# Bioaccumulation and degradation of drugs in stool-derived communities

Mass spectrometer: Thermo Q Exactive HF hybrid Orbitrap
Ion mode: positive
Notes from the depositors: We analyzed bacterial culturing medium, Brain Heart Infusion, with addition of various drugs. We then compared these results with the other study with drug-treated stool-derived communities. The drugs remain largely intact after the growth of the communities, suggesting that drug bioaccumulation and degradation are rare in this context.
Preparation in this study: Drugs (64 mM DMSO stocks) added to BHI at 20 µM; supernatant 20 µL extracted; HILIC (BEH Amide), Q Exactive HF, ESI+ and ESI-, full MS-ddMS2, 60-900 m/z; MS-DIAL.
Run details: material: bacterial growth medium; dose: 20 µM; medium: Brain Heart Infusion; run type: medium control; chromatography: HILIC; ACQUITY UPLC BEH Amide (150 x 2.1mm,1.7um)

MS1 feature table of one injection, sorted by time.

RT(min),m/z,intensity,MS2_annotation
1.01,175.1077,1.3e7,
1.02,255.0063,4.8e6,
1.02,185.0921,1.2e7,C8H13N2O3+
1.02,276.1343,7.0e6,C14H18N3O3+
1.04,88.1125,5.2e6,
1.05,124.0395,3.7e7,C6H6NO2+
1.05,214.1186,1.4e7,C9H16N3O3+
1.05,330.2024,1.2e7,C15H28N3O5+
1.05,102.1280,1.1e7,C6H16N+
1.05,427.2552,8.9e6,C20H35N4O6+
1.05,246.0908,5.4e6,C9H16N3O3S+
1.05,215.1390,5.1e6,
1.07,227.1026,3.7e7,
1.08,140.0819,8.2e6,C6H10N3O+
1.08,124.0871,8.0e6,C6H10N3+
1.08,150.0775,6.8e6,
1.08,74.0969,5.1e6,
1.08,195.1493,5.1e6,C11H19N2O+
1.09,209.0921,8.0e6,C10H13N2O3+
1.10,79.0217,8.2e7,
1.13,212.1030,6.1e7,C9H14N3O3+
1.13,195.0765,2.2e7,C9H11N2O3+
1.13,170.0812,2.0e7,C8H12NO3+
1.13,178.1339,9.6e6,C10H16N3+
1.14,79.0217,8.0e7,
1.14,171.0765,6.0e6,
1.17,226.1187,1.6e7,C10H16N3O3+
1.17,245.0955,5.8e7,C10H17N2O3S+
1.17,184.1081,1.2e7,C8H14N3O2+
1.17,181.0971,8.2e6,C9H13N2O2+
1.17,290.1533,5.2e6,
1.19,79.0217,6.9e7,
1.20,137.1074,3.8e7,C8H13N2+
1.20,149.1074,8.8e6,C9H13N2+
1.21,88.1125,7.3e6,
1.21,124.0871,9.4e6,C6H10N3+
1.25,276.1344,3.9e7,C14H18N3O3+
1.25,228.1343,7.4e6,C10H18N3O3+
1.25,259.1078,4.9e6,
1.27,118.0864,5.4e6,
1.28,206.1024,1.7e7,C8H16NO5+
1.28,86.0605,1.1e7,C4H8NO+
1.28,147.0765,1.0e7,
1.31,183.1129,5.8e6,
1.32,118.0865,5.8e6,
1.37,123.0918,3.2e7,C7H11N2+
1.37,196.1697,1.9e7,C12H22NO+
1.37,135.0918,9.0e6,
1.37,198.1853,8.2e6,C12H24NO+
1.37,167.1180,5.2e6,C9H15N2O+
1.37,118.0865,8.3e6,
1.39,427.2553,6.7e6,C20H35N4O6+
1.40,227.1027,2.7e7,
1.43,212.1030,7.0e7,C9H14N3O3+
1.43,79.0217,4.8e7,
1.43,109.0763,1.4e7,C6H9N2+
1.43,234.0850,5.8e6,C9H13N3NaO3+
1.43,195.0765,5.2e6,C9H11N2O3+
1.43,74.0969,4.9e6,
1.44,158.0812,3.2e7,C7H12NO3+
1.44,88.1125,6.8e6,C5H14N+
1.49,79.0217,4.1e7,
1.50,132.1020,1.1e7,C6H14NO2+
1.53,79.0217,4.4e7,
1.54,184.0638,3.3e7,C5H14NO4S+
1.55,124.0871,1.2e7,C6H10N3+
1.55,245.0955,3.5e7,C10H17N2O3S+
1.55,88.1125,1.5e7,C5H14N+
1.55,226.1187,1.3e7,C10H16N3O3+
1.57,136.0618,1.4e8,C5H6N5+
1.59,109.0763,2.2e7,C6H9N2+
1.61,136.0618,3.7e8,C5H6N5+
1.61,105.0702,2.2e7,C8H9+
1.61,328.1869,1.0e7,C15H26N3O5+
1.61,153.1023,7.0e6,C8H13N2O+
1.63,137.0589,7.1e6,
1.63,137.0652,2.1e7,
1.63,378.1886,1.0e7,
1.63,485.2610,8.6e6,
1.64,243.1341,6.5e7,
1.64,105.0702,2.5e7,C8H9+
1.64,194.1653,6.5e6,C11H20N3+
1.65,122.0966,2.1e7,
1.65,136.0659,5.3e6,
1.66,137.0654,1.3e7,
1.67,272.1004,1.2e7,
1.67,219.0799,1.5e7,C8H15N2O3S+
1.67,74.0969,6.2e6,
1.68,132.1021,1.1e7,
1.69,137.0459,1.9e8,
1.70,404.1428,3.8e7,
1.70,164.0820,3.5e7,C8H10N3O+
1.70,206.1024,1.5e7,C8H16NO5+
1.70,74.0969,5.9e6,
1.71,268.1041,5.2e8,
1.71,200.1030,1.0e7,C8H14N3O3+
1.71,183.0765,6.4e6,
1.71,67.0253,5.9e6,
1.71,269.1015,5.4e6,
1.71,250.1048,1.1e7,
1.72,84.0812,4.9e6,C5H10N+
1.73,95.0607,1.3e7,
1.73,223.1441,5.9e6,C12H19N2O2+
1.74,114.0664,1.3e9,C4H8N3O+
1.74,227.1251,3.0e8,
1.74,115.0635,1.4e7,
1.74,381.1631,5.2e6,
1.75,228.1222,6.7e6,
1.76,129.1024,1.2e7,C6H13N2O+
1.76,117.0853,7.6e6,
1.77,102.1281,1.7e7,C6H16N+
1.77,172.1193,6.2e6,C6H14N5O+
1.77,99.0920,6.0e6,C5H11N2+
1.77,86.0969,1.2e7,C5H12N+
1.77,84.0812,1.1e7,C5H10N+
1.78,104.1260,7.8e6,
1.78,60.0450,5.3e6,
1.80,113.1637,1.7e7,
1.80,105.1106,1.4e8,
1.80,102.1281,1.4e7,C6H16N+
1.80,167.0928,9.5e6,C7H11N4O+
1.81,104.1072,2.5e9,C5H14NO [M]+
1.82,167.1179,5.2e6,
1.84,214.0897,3.9e7,
1.84,139.0867,5.6e6,C7H11N2O+
1.84,72.0813,5.3e6,
1.85,409.2447,6.2e6,C20H33N4O5+
1.86,140.0819,8.8e6,
1.86,124.0871,1.4e7,C6H10N3+
1.87,194.1653,2.1e7,
1.87,211.1191,8.1e6,C9H15N4O2+
1.87,153.1023,5.2e6,C8H13N2O+
1.88,602.2648,6.2e6,C29H40N5O7S+
1.89,79.0217,2.4e7,
1.89,166.0725,1.5e7,
1.90,154.0724,1.5e7,C5H7N5O [M+H]+
1.90,124.0871,1.3e7,C6H10N3+
1.90,277.1185,1.1e7,
1.90,358.2702,9.3e6,
1.90,314.1712,8.1e6,C14H24N3O5+
1.90,340.1870,5.8e6,
1.90,88.0761,5.3e6,
1.90,292.1293,1.2e7,C14H18N3O4+
1.90,132.1020,1.0e7,C6H14NO2+
1.90,156.1133,7.5e6,C7H14N3O+
1.92,85.1327,4.3e7,
1.92,279.1705,1.8e7,
1.93,229.1184,7.7e7,C10H17N2O4+
1.93,457.2297,1.6e7,C20H33N4O8+
1.93,85.1326,3.8e7,
1.93,174.1126,8.3e6,C8H16NO3+
1.94,121.0650,8.5e6,C8H9O+
1.95,316.1294,2.0e7,
1.95,376.2233,1.5e7,
1.96,74.0718,2.9e7,
1.97,255.1704,1.3e7,C13H23N2O3+
1.97,183.1129,1.2e7,
1.97,74.0718,3.9e7,
1.97,194.1653,1.5e7,C11H20N3+
1.97,209.1285,9.7e6,C11H17N2O2+
1.97,124.0871,8.0e6,C6H10N3+
1.98,112.0872,2.7e7,
1.98,70.0656,2.5e7,
1.98,344.2546,1.5e7,
1.98,285.1346,4.9e6,
1.99,130.0976,2.5e8,C5H12N3O+
1.99,131.1009,1.3e7,
1.99,289.1547,7.8e6,
1.99,84.0812,6.8e6,
2.00,251.1503,2.5e8,
2.00,127.1231,1.8e7,
2.00,211.1441,8.2e6,
2.00,496.2768,4.3e7,C23H38N5O7+
2.02,112.0508,5.3e7,
2.02,308.1717,1.9e7,
2.02,180.1495,7.3e6,C10H18N3+
2.03,245.1860,1.8e8,C12H25N2O3+
2.03,473.2763,3.9e7,C25H37N4O5+
2.03,342.2389,1.3e7,diprotin A; C17H31N3O4 [M+H]+
2.03,317.1344,1.1e7,C13H21N2O7+
2.03,356.2293,6.3e6,
2.03,197.1285,5.9e6,C10H17N2O2+
2.03,489.3649,5.3e6,C24H49N4O6+
2.04,74.0605,2.9e7,
2.05,889.4822,1.3e7,
2.05,285.1347,2.4e7,
2.05,265.1548,8.9e6,
2.05,318.2177,6.8e6,
2.06,237.1347,7.7e6,C11H17N4O2+
2.07,194.0925,4.9e6,C9H12N3O2+
2.08,269.1068,1.5e7,C11H17N4O2S+
2.08,308.1719,1.4e7,
2.08,242.1136,7.6e6,C10H16N3O4+
2.09,330.2389,8.0e6,
2.09,636.3394,4.9e6,C34H46N5O7+
2.09,279.1705,2.7e7,
2.09,261.0905,1.5e7,C10H17N2O4S+
2.09,318.1814,5.5e6,
2.10,505.3023,1.0e7,
2.10,241.1547,4.9e6,C12H21N2O3+
2.11,427.2917,2.2e7,C21H39N4O5+
2.11,137.0459,8.0e6,
2.11,661.4034,7.0e6,C32H53N8O7+
2.11,263.1424,6.2e6,C11H23N2O3S+
2.11,235.1188,1.4e9,
2.11,469.2308,9.4e6,C22H29N8O4+
2.12,237.1346,2.6e7,C11H17N4O2+
2.12,160.1333,2.0e7,C8H18NO2+
2.12,236.1163,1.8e7,
2.13,627.3502,2.8e7,
2.14,270.1925,8.3e7,C12H24N5O2+
2.14,111.0443,2.3e7,
2.14,60.0562,1.6e7,
2.14,328.2231,1.2e7,
2.16,146.1176,8.5e6,C7H16NO2+
2.16,229.0971,4.9e6,
2.17,491.2866,4.1e7,
2.17,439.2916,2.1e7,C22H39N4O5+
2.17,231.1125,1.7e7,
2.17,316.2231,5.4e6,C15H30N3O4+
2.17,195.1129,5.3e6,C10H15N2O2+
2.18,242.1863,5.7e7,C12H24N3O2+
2.18,362.2080,5.6e6,
2.20,152.0567,1.1e8,C5H6N5O+
2.20,397.2083,5.5e7,C18H29N4O6+
2.20,558.3289,1.9e7,
2.20,627.3720,6.7e6,
2.20,382.2199,6.3e6,
2.20,304.1768,3.1e7,
2.20,288.1489,1.1e7,
2.22,530.2979,3.7e7,C27H40N5O6+
2.22,265.1548,1.3e7,Valylphenylalanine; C14H20N2O3 [M+H]+
2.22,231.1704,1.1e8,C11H23N2O3+
2.22,300.1555,1.0e7,C13H22N3O5+
2.23,212.1031,2.6e7,C9H14N3O3+
2.23,256.1769,2.5e7,C11H22N5O2+
2.23,301.1297,1.1e7,C15H17N4O3+
2.24,393.2233,7.6e6,C17H33N2O8+
2.24,192.0867,6.0e7,C7H14NO5+
2.24,295.1653,6.0e6,C15H23N2O4+
2.25,217.0972,6.7e6,
2.26,254.1611,9.2e8,
2.26,255.1584,1.2e7,
2.26,116.1072,1.1e7,
2.26,195.1129,8.9e6,C10H15N2O2+
2.26,63.5407,7.2e6,
2.26,205.1911,9.8e8,
2.26,209.1034,1.2e8,C9H13N4O2+
2.26,276.1708,1.2e7,C15H22N3O2+
2.26,129.1023,1.0e7,
2.26,63.5395,9.8e6,
2.26,206.1886,8.0e6,
2.27,328.2232,2.4e7,
2.28,366.1791,1.7e7,
2.28,121.0843,1.5e7,
2.28,461.2429,6.0e6,
2.28,205.0973,2.5e8,
2.28,385.2447,1.1e8,C18H33N4O5+
2.28,188.0706,1.0e8,
2.28,423.2005,5.6e7,
2.28,103.0545,3.6e7,
2.28,243.0531,2.2e7,
2.28,118.0653,9.3e6,
2.28,254.0538,6.4e6,
2.29,166.0862,1.5e9,Phenylalanine; C9H11NO2 [M+H]+
2.29,120.0809,4.5e8,C8H10N+
2.29,281.0090,1.5e7,
2.29,461.1564,1.2e7,
2.29,131.0493,8.1e6,C9H7O+
2.29,149.0598,7.2e6,
2.29,107.0494,6.1e6,
2.29,167.0833,5.3e6,
2.30,241.9980,6.8e7,
2.30,293.1608,6.9e6,C14H21N4O3+
2.30,445.0328,6.1e6,
2.30,86.0968,4.2e7,
2.30,228.1707,1.4e7,C11H22N3O2+
2.30,292.1170,1.1e7,
2.31,122.9247,1.4e7,
2.31,208.0138,6.5e7,
2.31,291.9751,7.4e6,
2.32,133.1054,1.2e8,
2.33,132.1020,1.9e9,
2.33,86.0969,3.5e8,
2.33,263.1391,8.1e6,
2.33,226.1551,1.1e8,C11H20N3O2+
2.35,320.1720,1.1e7,C15H22N5O3+
2.36,229.1548,2.1e8,
2.36,267.1107,1.5e7,
2.36,86.0969,2.4e8,
2.37,195.0878,2.0e7,C8H11N4O2+
2.37,212.1031,8.1e6,C9H14N3O3+
2.37,302.2076,6.3e6,
2.37,340.1635,5.1e6,C14H27KN3O4+
2.38,86.0968,3.3e8,
2.38,148.0969,1.5e7,C6H14NO3+
2.38,322.0549,1.3e7,C10H13KN5O5+
2.38,69.0704,1.2e7,
2.38,207.1420,8.0e6,
2.38,322.1763,5.3e6,
2.38,284.0991,1.6e7,C10H14N5O5+
2.38,132.1079,6.8e6,
2.38,343.2343,6.3e6,
2.39,156.0422,4.2e7,
2.39,273.1212,3.9e7,
2.39,119.0835,1.8e7,
2.39,176.1394,9.4e6,
2.39,117.7277,7.6e6,
2.40,118.0864,5.0e9,
2.40,235.1653,3.3e8,
2.40,352.2442,9.9e6,
2.41,115.0868,5.4e7,C5H11N2O+
2.41,345.2245,2.5e7,
2.41,228.1455,2.1e7,
2.42,288.1918,3.9e7,
2.43,576.3505,4.6e7,C28H46N7O6+
2.43,217.1547,3.4e7,
2.43,730.3593,2.9e7,C35H52N7O8S+
2.43,562.2906,1.3e7,C24H44N5O8S+
2.43,838.4458,1.7e7,
2.44,150.0584,4.8e8,Methionine; C5H11NO2S [M+H]+
2.44,133.0319,8.0e7,C5H9O2S+
2.44,104.0532,2.3e7,C4H10NS+
2.44,86.0970,1.4e7,
2.44,158.1086,1.2e7,
2.44,239.1139,8.0e6,C10H15N4O3+
2.44,385.2446,5.8e6,C18H33N4O5+
2.44,279.1341,5.4e6,tyrosyl-proline; C14H18N2O4 [M+H]+
2.45,237.1234,1.1e7,C12H17N2O3+
2.46,652.4032,9.7e7,
2.46,138.0551,3.3e7,C7H8NO2+
2.46,758.4086,1.7e7,C37H56N7O10+
2.46,690.3590,7.4e6,
2.46,332.2181,7.3e6,
2.47,144.1020,4.0e7,C7H14NO2+
2.48,146.0925,4.8e7,
2.48,247.1112,1.1e7,
2.48,223.1078,7.4e6,
2.48,203.1392,2.4e7,
2.48,674.3851,1.8e7,
2.49,215.1391,3.9e7,C10H19N2O3+
2.49,200.1395,3.2e7,C9H18N3O2+
2.50,90.9770,1.5e7,
2.50,140.0683,5.5e6,
2.51,72.0812,2.6e7,
2.51,64.0163,1.4e7,
2.52,214.1299,3.1e7,C8H16N5O2+
2.52,182.0813,9.9e6,
2.52,226.0451,8.6e6,
2.52,118.0864,2.8e8,
2.52,226.9515,1.3e8,
2.52,162.0502,1.0e8,
2.52,90.9770,7.4e7,
2.52,72.0813,5.8e7,
2.52,158.9642,3.7e7,
2.52,298.0251,2.6e7,
2.52,362.9265,1.7e7,
2.52,294.9391,1.5e7,
2.52,230.0377,1.1e7,
2.52,430.9140,9.6e6,
2.52,366.0126,6.7e6,
2.52,434.0000,5.3e6,
2.54,158.0925,9.9e6,C6H12N3O2+
2.54,70.0656,5.1e6,
2.54,233.0874,5.0e6,
2.55,160.0346,2.2e7,
2.55,174.0139,1.8e7,
2.55,64.0164,9.2e6,
2.55,242.0013,7.0e6,
2.55,309.9887,6.9e6,
2.55,258.1563,6.4e6,C10H20N5O3+
2.55,211.1054,6.0e6,
2.55,477.1962,5.5e6,
2.55,162.1126,7.7e7,C7H16NO3+
2.55,189.1235,2.6e7,
2.55,86.0968,8.0e6,
2.55,165.1314,6.3e6,
2.56,116.0708,3.5e8,
2.56,104.0709,1.6e8,C4H10NO2+
2.56,86.0605,2.8e7,C4H8NO+
2.56,117.0742,1.9e7,
2.56,130.0864,1.4e7,
2.56,70.0657,1.3e7,
2.56,455.2137,9.1e6,C20H31N4O8+
2.56,105.0743,7.1e6,
2.56,233.1497,6.4e6,
2.57,87.0445,2.8e7,
2.58,203.0528,1.5e7,
2.58,508.2520,6.4e6,C22H34N7O7+
2.58,241.1160,1.2e7,
2.58,409.2060,1.1e7,C17H30N4NaO6+
2.58,86.0968,8.4e6,
2.58,308.1582,8.3e6,C13H23N3NaO4+
2.58,286.1763,5.8e6,
2.58,373.2811,5.3e6,
2.58,225.0983,4.9e6,
2.59,464.2483,1.1e7,C20H35N5NaO6+
2.59,266.1249,8.9e6,C11H16N5O3+
2.59,294.1548,8.4e6,
2.59,387.2238,6.3e6,
